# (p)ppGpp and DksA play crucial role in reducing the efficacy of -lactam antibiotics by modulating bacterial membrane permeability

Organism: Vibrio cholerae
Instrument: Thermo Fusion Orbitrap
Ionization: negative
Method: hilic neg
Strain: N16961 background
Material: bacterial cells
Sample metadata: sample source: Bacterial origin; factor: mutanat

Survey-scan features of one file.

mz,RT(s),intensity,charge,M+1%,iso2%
398.6741,1285,1.5e4,-,-,-
117.9546,1285,8.7e3,-,-,-
169.8771,1285,7.2e3,-,-,-
127.0011,1286,4.4e4,-,-,-
280.8876,1288,8.6e3,-,-,-
402.7496,1288,7.7e3,-,-,-
470.6667,1288,6.7e3,-,-,-
418.3259,1288,5.4e3,-,-,-
394.6794,1290,1.3e4,-,-,-
496.6513,1290,8.2e3,-,-,-
154.0369,1290,5.3e3,-,-,-
510.6016,1290,5.2e3,-,-,-
376.6843,1292,5.7e3,-,-,-
458.6300,1292,4.9e3,-,-,-
472.6066,1293,1.4e4,-,-,-
664.4555,1293,5.8e3,-,-,-
136.0402,1293,5.2e3,-,-,-
306.8535,1295,5.6e3,-,-,-
232.9248,1295,5.3e3,-,-,-
145.0869,1295,5.2e3,-,-,-
300.7542,1297,1.1e4,-,-,-
456.6325,1297,1.1e4,-,-,-
414.7055,1297,8.0e3,-,-,-
101.9807,1297,6.1e3,-,-,-
684.4517,1297,5.2e3,-,-,-
674.4392,1297,4.9e3,-,-,-
568.5864,1299,8.0e3,-,-,-
454.6349,1301,1.0e4,-,-,-
468.6121,1301,9.4e3,-,-,-
452.6439,1301,6.9e3,-,-,-
340.7728,1301,5.8e3,-,-,-
542.5448,1301,5.2e3,-,-,-
207.1391,1304,5.5e3,-,-,-
132.0566,1306,5.3e3,-,-,-
546.5393,1308,1.4e4,-,-,-
606.4956,1308,7.0e3,-,-,-
404.9524,1308,5.1e3,-,-,-
311.2958,1308,5.1e3,-,-,-
178.8427,1309,6.6e3,-,-,-
118.9306,1311,4.1e4,-,-,-
570.5838,1311,8.5e3,-,-,-
754.3608,1313,6.6e3,-,-,-
144.9543,1313,6.2e3,-,-,-
682.4256,1313,5.5e3,-,-,-
74.9617,1313,5.1e3,-,-,-
318.7258,1315,8.7e3,-,-,-
108.0215,1315,7.0e3,-,-,-
169.8768,1315,6.8e3,-,-,-
554.6102,1315,6.7e3,-,-,-
466.5912,1315,6.1e3,-,-,-
474.2218,1315,5.7e3,-,-,-
199.8050,1316,5.0e4,-,-,-
92.9327,1316,5.3e3,-,-,-
658.4663,1318,7.7e3,-,-,-
121.0391,1320,5.4e3,-,-,-
134.8660,1320,5.2e3,-,-,-
828.2942,1320,5.2e3,-,-,-
354.8202,1322,7.5e3,-,-,-
394.7369,1322,5.9e3,-,-,-
752.3643,1322,5.5e3,-,-,-
630.5223,1327,5.5e3,-,-,-
538.5255,1329,9.8e3,-,-,-
418.3259,1329,6.3e3,-,-,-
169.8769,1331,6.9e3,-,-,-
646.4422,1332,6.1e3,1,67,-
450.6170,1332,5.8e3,-,-,-
193.8156,1332,5.7e3,-,-,-
356.8178,1332,4.9e3,-,-,-
370.8515,1336,6.1e3,-,-,-
108.0213,1336,4.9e3,-,-,-
201.8020,1338,9.8e3,-,-,-
199.8050,1340,4.1e4,-,-,-
169.8769,1341,6.4e3,-,-,-
330.7757,1341,5.8e3,-,-,-
358.8334,1341,4.9e3,-,-,-
243.0063,1343,5.1e3,-,-,-
330.8331,1348,4.8e3,-,-,-
155.8655,1350,5.3e3,-,-,-
110.0358,1350,4.8e3,-,-,-
96.9696,1355,5.1e4,-,-,-
169.8770,1363,6.7e3,-,-,-
96.9696,1364,4.6e4,-,-,-
